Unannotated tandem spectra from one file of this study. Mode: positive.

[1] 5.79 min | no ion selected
Ion m/z:
704.5,706.3,706.6,707.5,718.2,718.5,720.4,720.7,730.5,732.5,733.5,734.5,734.7,735.6,746.5,746.7,747.4,747.6,748.6,758.5,759.4,759.6,760.6,761.5,762.4,762.6,772.6,774.4,774.6,784.5,786.4,786.7,787.6,788.5,788.7,789.6
Abund:
0.051,0.145,0.207,0.076,0.056,0.105,0.132,0.114,0.052,0.454,0.199,0.357,0.333,0.120,0.391,0.395,0.132,0.134,0.059,0.221,0.111,0.103,1.000,0.395,0.108,0.115,0.078,0.054,0.073,0.051,0.274,0.256,0.148,0.137,0.126,0.068

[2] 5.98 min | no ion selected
Ion m/z:
704.5,706.5,707.4,707.6,718.5,719.5,720.6,721.5,730.5,732.4,732.6,733.5,733.7,734.5,735.6,744.4,746.6,747.6,748.3,748.6,758.5,759.4,759.6,760.4,760.6,761.5,762.6,772.6,774.5,774.8,784.4,784.6,786.6,787.6,788.6,789.6
Abund:
0.065,0.286,0.079,0.078,0.131,0.057,0.181,0.068,0.048,0.489,0.521,0.195,0.204,0.424,0.171,0.052,0.544,0.245,0.053,0.073,0.249,0.092,0.115,1.000,0.952,0.405,0.157,0.105,0.066,0.064,0.066,0.073,0.375,0.155,0.184,0.083

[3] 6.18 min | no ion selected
Ion m/z:
704.5,706.4,706.7,707.5,718.5,718.7,719.6,720.5,721.4,721.6,732.5,733.5,734.5,735.6,744.6,746.5,746.7,747.5,747.7,748.6,758.5,759.3,759.6,760.6,761.6,762.5,772.6,774.6,784.4,784.6,786.6,787.4,787.7,788.5,788.8,789.6
Abund:
0.065,0.197,0.190,0.077,0.146,0.128,0.051,0.143,0.051,0.060,0.578,0.259,0.436,0.163,0.072,0.379,0.471,0.185,0.180,0.068,0.239,0.091,0.115,1.000,0.446,0.182,0.095,0.070,0.059,0.076,0.473,0.153,0.227,0.232,0.188,0.070

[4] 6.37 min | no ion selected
Ion m/z:
704.5,706.5,707.5,718.6,719.6,720.5,721.6,732.5,733.3,733.6,734.2,734.6,735.5,735.7,744.5,746.6,747.4,747.6,748.5,748.7,758.4,758.7,759.5,759.7,760.5,761.5,762.6,772.5,772.7,774.6,784.4,784.6,786.5,787.6,788.6,789.6
Abund:
0.059,0.261,0.086,0.135,0.067,0.144,0.060,0.727,0.200,0.229,0.253,0.470,0.165,0.143,0.062,0.428,0.166,0.198,0.067,0.073,0.247,0.236,0.115,0.105,1.000,0.423,0.125,0.090,0.084,0.089,0.071,0.075,0.406,0.169,0.182,0.081

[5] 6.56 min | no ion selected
Ion m/z:
704.4,706.5,707.5,718.3,718.6,719.5,720.4,720.6,721.5,730.5,732.5,733.5,734.6,735.4,735.6,744.6,746.6,747.6,748.5,748.7,758.5,759.5,760.5,761.5,761.7,762.5,762.7,772.5,772.7,774.6,784.6,786.6,787.5,787.7,788.6,789.6
Abund:
0.055,0.182,0.078,0.108,0.139,0.058,0.154,0.182,0.066,0.057,0.544,0.281,0.521,0.174,0.162,0.055,0.543,0.229,0.072,0.080,0.291,0.114,1.000,0.494,0.463,0.137,0.131,0.103,0.101,0.088,0.086,0.448,0.186,0.219,0.217,0.072

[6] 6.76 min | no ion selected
Ion m/z:
704.5,706.4,706.6,707.5,718.3,718.6,719.5,719.7,720.6,721.7,732.4,732.6,733.5,734.5,735.5,735.7,744.5,746.6,747.5,747.8,748.6,758.6,759.5,760.6,761.2,761.6,762.5,772.6,774.5,774.8,784.5,786.6,787.6,788.6,789.5,789.7
Abund:
0.104,0.334,0.339,0.135,0.178,0.212,0.082,0.083,0.263,0.096,0.798,0.823,0.348,0.644,0.239,0.250,0.097,0.635,0.246,0.210,0.109,0.384,0.126,1.000,0.232,0.632,0.250,0.144,0.108,0.089,0.100,0.590,0.281,0.270,0.096,0.084

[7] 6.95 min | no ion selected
Ion m/z:
704.4,706.5,707.4,707.6,718.5,720.4,720.7,721.6,732.4,732.7,733.4,733.6,734.5,735.5,744.6,746.5,746.7,747.6,748.6,758.4,758.6,759.5,760.6,761.4,761.7,762.6,772.4,772.6,774.5,774.7,784.6,786.6,787.5,787.8,788.6,789.6
Abund:
0.065,0.339,0.091,0.091,0.187,0.179,0.176,0.069,0.815,0.762,0.237,0.264,0.592,0.179,0.071,0.429,0.456,0.206,0.076,0.262,0.268,0.116,1.000,0.415,0.384,0.122,0.089,0.078,0.092,0.086,0.097,0.479,0.245,0.194,0.246,0.091

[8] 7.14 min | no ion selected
Ion m/z:
704.4,704.7,706.5,707.5,718.6,719.4,719.6,720.5,721.6,730.3,730.6,732.5,733.5,734.5,735.5,744.4,744.6,746.6,747.6,748.5,758.5,759.5,760.6,761.5,762.5,772.6,774.6,784.5,784.7,786.5,787.4,787.6,788.5,788.7,789.6,814.6
Abund:
0.069,0.059,0.247,0.074,0.145,0.053,0.055,0.182,0.050,0.041,0.046,0.608,0.255,0.418,0.155,0.045,0.046,0.480,0.172,0.058,0.293,0.116,1.000,0.342,0.103,0.095,0.077,0.067,0.058,0.355,0.153,0.167,0.196,0.206,0.076,0.039

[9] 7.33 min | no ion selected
Ion m/z:
704.4,704.7,706.5,707.4,707.6,718.3,718.6,720.5,720.7,721.6,732.4,732.7,733.4,733.7,734.6,735.5,735.7,746.6,747.3,747.6,758.6,759.4,759.6,760.4,760.7,761.4,761.6,762.6,772.5,772.7,774.6,784.5,786.6,787.6,788.6,789.5
Abund:
0.078,0.072,0.277,0.090,0.093,0.104,0.144,0.177,0.185,0.081,0.695,0.579,0.241,0.228,0.570,0.176,0.170,0.480,0.154,0.189,0.351,0.129,0.131,0.992,1.000,0.401,0.431,0.163,0.111,0.107,0.077,0.076,0.367,0.210,0.178,0.065

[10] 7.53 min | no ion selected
Ion m/z:
704.5,706.5,707.4,707.7,718.4,718.6,719.4,720.5,721.5,732.5,733.5,734.4,734.6,735.6,744.6,746.5,746.7,747.4,747.7,748.6,758.5,759.4,759.6,760.6,761.4,761.6,762.3,762.6,772.6,784.5,786.6,787.5,787.7,788.6,789.5,789.7
Abund:
0.063,0.222,0.085,0.071,0.142,0.142,0.060,0.161,0.060,0.515,0.223,0.352,0.418,0.164,0.063,0.403,0.374,0.124,0.151,0.062,0.266,0.094,0.101,1.000,0.282,0.310,0.068,0.104,0.075,0.076,0.375,0.161,0.164,0.227,0.061,0.058

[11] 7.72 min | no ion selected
Ion m/z:
704.5,706.5,707.4,707.6,718.6,719.6,720.5,721.4,721.6,730.5,732.6,733.6,734.5,735.4,735.7,744.6,746.6,747.6,748.6,758.4,758.7,759.3,759.6,760.5,761.6,762.4,762.7,772.5,772.7,774.6,784.6,786.5,786.7,787.4,787.6,788.6
Abund:
0.084,0.323,0.089,0.100,0.178,0.076,0.263,0.072,0.087,0.070,1.000,0.309,0.727,0.239,0.225,0.073,0.578,0.217,0.095,0.328,0.296,0.107,0.155,0.961,0.457,0.120,0.131,0.121,0.138,0.128,0.094,0.336,0.378,0.169,0.209,0.203

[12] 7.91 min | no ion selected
Ion m/z:
704.5,706.5,707.5,718.6,719.5,720.6,721.6,730.5,732.4,732.6,733.4,733.6,734.5,735.5,744.5,746.6,747.6,748.6,758.6,759.5,760.6,761.3,761.6,762.4,762.7,772.5,772.7,774.6,784.5,786.6,787.6,788.4,788.7,789.5,789.8,814.6
Abund:
0.060,0.258,0.104,0.147,0.051,0.163,0.068,0.048,0.606,0.650,0.226,0.212,0.537,0.209,0.054,0.414,0.197,0.056,0.289,0.113,1.000,0.248,0.371,0.118,0.124,0.078,0.087,0.068,0.076,0.410,0.178,0.125,0.170,0.060,0.059,0.048

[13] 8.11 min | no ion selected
Ion m/z:
704.5,706.3,706.6,707.3,707.6,718.6,719.4,719.7,720.5,721.5,732.4,732.7,733.5,734.6,735.5,744.4,744.6,746.6,747.6,748.6,758.5,759.5,760.6,761.4,761.6,762.6,772.5,772.7,774.6,784.3,784.6,786.5,786.7,787.6,788.6,789.6
Abund:
0.054,0.184,0.180,0.044,0.072,0.128,0.042,0.046,0.163,0.054,0.502,0.426,0.217,0.380,0.122,0.044,0.042,0.375,0.153,0.054,0.239,0.092,1.000,0.287,0.305,0.111,0.085,0.085,0.063,0.044,0.071,0.271,0.257,0.127,0.135,0.067

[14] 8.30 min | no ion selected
Ion m/z:
704.4,704.6,706.4,706.7,707.4,707.6,718.5,718.7,720.5,720.7,721.5,732.5,733.5,734.5,735.4,735.6,746.6,747.6,748.5,748.7,758.3,758.6,759.4,759.7,760.5,761.6,762.6,772.4,772.7,774.6,784.6,786.5,786.7,787.6,788.6,789.5
Abund:
0.060,0.072,0.256,0.204,0.070,0.076,0.138,0.110,0.136,0.149,0.065,0.607,0.232,0.474,0.135,0.171,0.420,0.198,0.063,0.064,0.201,0.261,0.121,0.119,1.000,0.400,0.140,0.078,0.102,0.092,0.067,0.388,0.406,0.158,0.185,0.075

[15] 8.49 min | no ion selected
Ion m/z:
704.4,704.7,706.5,707.4,707.7,718.4,718.6,719.5,720.5,721.6,732.6,733.5,734.5,735.5,744.5,746.6,747.6,748.5,748.7,758.2,758.5,759.4,759.6,760.6,761.6,762.6,772.4,772.7,774.6,784.4,784.7,786.6,787.6,788.5,788.7,789.6
Abund:
0.076,0.070,0.281,0.104,0.085,0.152,0.151,0.066,0.183,0.071,0.711,0.264,0.509,0.191,0.062,0.564,0.199,0.070,0.073,0.166,0.289,0.123,0.115,1.000,0.448,0.173,0.079,0.113,0.078,0.074,0.082,0.472,0.210,0.217,0.214,0.066

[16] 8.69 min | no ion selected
Ion m/z:
704.6,706.5,707.4,707.7,718.4,718.6,720.4,720.6,721.6,732.6,733.4,733.6,734.5,735.3,735.6,744.5,746.6,747.6,748.5,748.7,758.6,759.4,759.6,760.5,760.7,761.3,761.6,762.5,772.6,774.6,784.6,786.6,787.5,787.7,788.6,789.7
Abund:
0.064,0.236,0.085,0.075,0.111,0.120,0.115,0.110,0.058,0.653,0.214,0.213,0.535,0.138,0.196,0.058,0.473,0.157,0.055,0.059,0.276,0.120,0.115,0.980,1.000,0.283,0.416,0.124,0.078,0.073,0.061,0.339,0.153,0.152,0.159,0.057

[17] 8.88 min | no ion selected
Ion m/z:
704.6,706.5,707.5,718.4,718.6,719.6,720.5,720.7,721.5,721.7,730.6,732.6,733.3,733.6,734.5,735.5,735.7,746.4,746.6,747.4,747.6,748.6,758.5,759.5,759.7,760.5,761.6,762.6,772.6,784.5,786.2,786.6,787.5,787.7,788.6,789.6
Abund:
0.055,0.244,0.107,0.133,0.125,0.058,0.165,0.158,0.061,0.053,0.049,0.647,0.168,0.237,0.479,0.158,0.166,0.473,0.438,0.160,0.157,0.062,0.242,0.109,0.106,1.000,0.426,0.138,0.058,0.079,0.197,0.432,0.167,0.188,0.207,0.072

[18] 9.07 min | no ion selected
Ion m/z:
704.5,706.4,706.6,707.5,718.6,719.5,720.4,720.6,721.5,732.6,733.5,734.6,735.5,746.6,747.6,748.6,758.3,758.6,759.4,760.4,760.6,761.5,762.3,762.5,762.7,772.6,774.5,774.7,784.5,786.5,786.7,787.5,787.7,788.4,788.7,789.6
Abund:
0.088,0.303,0.258,0.113,0.203,0.074,0.186,0.176,0.079,0.839,0.282,0.568,0.178,0.544,0.228,0.078,0.225,0.327,0.295,0.929,1.000,0.490,0.114,0.136,0.131,0.141,0.108,0.085,0.115,0.545,0.580,0.229,0.242,0.197,0.229,0.081

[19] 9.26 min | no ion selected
Ion m/z:
706.5,707.4,707.6,718.6,720.2,720.6,732.5,733.5,734.4,734.7,735.4,735.7,746.3,746.5,746.8,747.4,747.7,748.6,758.6,759.5,760.5,760.7,761.5,761.7,762.6,772.4,772.7,774.6,784.6,786.6,787.3,787.6,788.4,788.7,789.5,789.7
Abund:
0.232,0.075,0.075,0.139,0.077,0.148,0.567,0.231,0.544,0.444,0.197,0.196,0.349,0.505,0.291,0.183,0.174,0.073,0.321,0.119,1.000,0.875,0.364,0.343,0.127,0.082,0.101,0.077,0.071,0.449,0.094,0.197,0.162,0.171,0.067,0.066

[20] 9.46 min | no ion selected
Ion m/z:
704.4,706.5,707.4,707.6,718.4,718.6,720.4,720.7,721.4,721.6,732.5,732.7,733.5,734.4,734.6,735.5,746.5,747.5,748.5,748.7,758.3,758.6,759.5,760.4,760.7,761.5,762.6,772.6,774.6,784.4,784.7,786.4,786.7,787.5,788.4,788.7
Abund:
0.057,0.202,0.063,0.066,0.096,0.101,0.129,0.125,0.052,0.055,0.729,0.659,0.254,0.380,0.458,0.158,0.401,0.142,0.055,0.061,0.196,0.268,0.116,1.000,0.921,0.379,0.113,0.083,0.084,0.063,0.063,0.228,0.312,0.133,0.117,0.154

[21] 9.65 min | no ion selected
Ion m/z:
704.5,706.4,706.6,707.5,718.5,719.5,720.5,721.5,732.5,732.7,733.5,734.6,735.5,744.6,746.4,746.7,747.5,747.7,748.5,758.5,759.4,759.6,760.5,761.5,761.7,762.6,772.6,774.6,784.6,786.4,786.6,787.5,787.7,788.5,788.7,789.6
Abund:
0.079,0.219,0.238,0.103,0.184,0.076,0.184,0.076,0.792,0.750,0.317,0.636,0.250,0.074,0.501,0.584,0.232,0.275,0.086,0.282,0.117,0.116,1.000,0.386,0.434,0.130,0.112,0.110,0.069,0.384,0.435,0.168,0.186,0.190,0.197,0.078

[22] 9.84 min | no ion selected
Ion m/z:
706.4,706.7,707.4,707.6,718.5,719.6,720.5,720.7,721.5,732.4,732.7,733.5,734.4,734.6,735.3,735.5,735.7,744.6,746.5,746.7,747.5,747.7,748.4,748.6,758.6,759.5,760.6,761.5,762.6,772.6,774.6,784.5,786.6,787.6,788.6,789.6
Abund:
0.291,0.238,0.086,0.086,0.165,0.069,0.172,0.161,0.060,0.623,0.607,0.305,0.474,0.501,0.147,0.181,0.177,0.059,0.510,0.539,0.171,0.179,0.065,0.077,0.260,0.104,1.000,0.364,0.127,0.103,0.083,0.103,0.469,0.209,0.228,0.087

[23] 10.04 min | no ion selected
Ion m/z:
704.6,706.5,707.4,707.6,718.5,719.6,720.5,721.5,732.5,733.5,734.4,734.6,735.5,744.5,746.6,747.6,748.6,758.3,758.6,759.6,760.4,760.7,761.6,762.5,772.6,774.6,784.5,784.7,786.5,786.7,787.5,787.7,788.6,789.5,789.7,814.6
Abund:
0.072,0.339,0.097,0.106,0.146,0.067,0.215,0.084,0.728,0.352,0.515,0.583,0.214,0.062,0.565,0.234,0.087,0.230,0.319,0.156,1.000,0.927,0.391,0.146,0.123,0.099,0.086,0.087,0.540,0.542,0.206,0.207,0.227,0.077,0.082,0.072

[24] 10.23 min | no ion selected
Ion m/z:
704.4,704.6,706.3,706.6,707.5,707.7,718.4,718.6,719.5,719.7,720.6,730.5,732.6,733.4,733.6,734.5,735.5,746.5,747.4,747.6,748.5,748.7,758.5,759.6,760.6,761.6,762.5,772.5,772.7,774.6,784.5,786.5,787.3,787.6,788.6,789.6
Abund:
0.069,0.072,0.201,0.252,0.086,0.081,0.110,0.123,0.062,0.059,0.169,0.057,0.536,0.203,0.222,0.495,0.156,0.461,0.165,0.200,0.071,0.069,0.242,0.131,1.000,0.403,0.104,0.088,0.093,0.070,0.071,0.386,0.102,0.174,0.206,0.086

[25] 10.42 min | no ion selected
Ion m/z:
704.6,706.5,706.7,707.6,718.3,718.6,720.5,721.6,732.3,732.6,733.5,734.5,734.7,735.5,744.6,746.6,747.5,747.7,748.6,758.4,758.6,759.5,760.6,761.4,761.6,762.5,762.8,772.6,774.4,774.7,784.6,786.6,787.5,787.7,788.6,789.6
Abund:
0.059,0.184,0.183,0.076,0.120,0.160,0.152,0.068,0.542,0.724,0.274,0.421,0.410,0.162,0.062,0.384,0.164,0.135,0.076,0.214,0.244,0.120,1.000,0.349,0.328,0.115,0.107,0.090,0.062,0.087,0.087,0.407,0.135,0.141,0.156,0.055

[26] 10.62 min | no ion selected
Ion m/z:
704.6,706.3,706.6,707.5,718.5,719.5,720.6,721.7,732.4,732.7,733.3,733.6,734.4,734.6,735.3,735.6,746.5,746.7,747.5,748.6,758.4,758.7,759.5,760.3,760.6,761.6,762.6,772.6,774.6,784.5,784.7,786.6,787.4,787.7,788.6,789.6
Abund:
0.059,0.174,0.234,0.095,0.147,0.055,0.176,0.053,0.645,0.561,0.159,0.222,0.458,0.432,0.106,0.162,0.388,0.380,0.216,0.068,0.290,0.265,0.117,0.797,1.000,0.391,0.137,0.095,0.078,0.065,0.059,0.360,0.105,0.135,0.175,0.054

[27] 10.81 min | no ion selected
Ion m/z:
704.5,706.5,707.5,718.4,718.7,719.4,719.6,720.3,720.6,721.6,730.5,732.5,733.5,734.5,735.5,744.5,746.5,747.6,748.5,748.7,758.5,759.5,760.6,761.5,761.7,762.6,772.3,772.6,773.6,774.6,784.5,784.7,786.5,787.6,788.6,789.6
Abund:
0.070,0.207,0.077,0.151,0.123,0.055,0.053,0.126,0.161,0.051,0.051,0.552,0.234,0.493,0.173,0.060,0.510,0.199,0.071,0.066,0.306,0.126,1.000,0.407,0.342,0.151,0.065,0.113,0.056,0.096,0.088,0.078,0.392,0.202,0.234,0.083

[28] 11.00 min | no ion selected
Ion m/z:
704.5,706.5,707.5,718.4,718.6,719.5,720.6,721.6,732.5,732.7,733.5,734.5,735.6,744.6,746.6,747.6,748.4,748.6,758.6,759.6,760.6,761.4,761.6,762.5,762.7,772.6,774.5,774.7,784.6,786.6,787.5,787.7,788.6,789.5,789.8,814.6
Abund:
0.057,0.216,0.077,0.145,0.140,0.060,0.163,0.059,0.598,0.573,0.294,0.498,0.176,0.063,0.501,0.196,0.068,0.081,0.305,0.126,1.000,0.386,0.420,0.123,0.118,0.094,0.062,0.071,0.068,0.292,0.124,0.119,0.145,0.065,0.051,0.055

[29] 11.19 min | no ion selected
Ion m/z:
706.4,706.6,707.5,718.4,718.7,719.6,720.6,721.4,721.6,730.5,732.5,733.5,734.4,734.6,735.5,744.7,746.6,747.5,747.8,748.6,758.6,759.5,759.7,760.5,760.7,761.6,762.6,772.6,774.6,784.5,786.6,787.5,787.7,788.3,788.6,789.6
Abund:
0.178,0.140,0.068,0.115,0.103,0.054,0.156,0.051,0.054,0.048,0.539,0.228,0.415,0.479,0.157,0.048,0.407,0.167,0.124,0.057,0.295,0.108,0.113,1.000,0.934,0.439,0.120,0.084,0.065,0.062,0.299,0.130,0.124,0.095,0.137,0.074

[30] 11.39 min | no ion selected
Ion m/z:
704.4,704.6,706.5,707.5,718.5,718.7,719.5,720.6,721.5,721.7,730.6,732.5,733.5,734.5,735.5,744.6,746.6,747.5,748.6,758.5,759.4,759.6,760.5,760.7,761.6,762.5,762.7,772.6,774.6,784.5,786.5,787.4,787.6,788.6,789.5,789.7
Abund:
0.053,0.052,0.246,0.076,0.131,0.127,0.051,0.184,0.050,0.053,0.048,0.790,0.268,0.550,0.179,0.060,0.414,0.155,0.079,0.261,0.101,0.117,1.000,0.982,0.347,0.131,0.124,0.085,0.068,0.074,0.374,0.135,0.178,0.192,0.062,0.062

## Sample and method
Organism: Mus musculus
Acquired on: QTRAP 6500
Preparation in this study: Splenic B cells activated with LPS for 3 days, GFP+ cells sorted; lipids extracted with methanol/chloroform, analysed by nano-ESI-MS/MS shotgun lipidomics; metabolites by perchloric acid extraction and LC-MS/MS on QTrap.
Material: splenic B cells
Time: 3 days
Treatment: LPS stimulation in vitro
Method: glycerophospholipid shotgun lipidomics nano-ESI-MS/MS
This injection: genotype: mutant
Data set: Mitochondrial respiration in B lymphocytes is essential for humoral immunity by controlling flux of the TCA cycle
Repository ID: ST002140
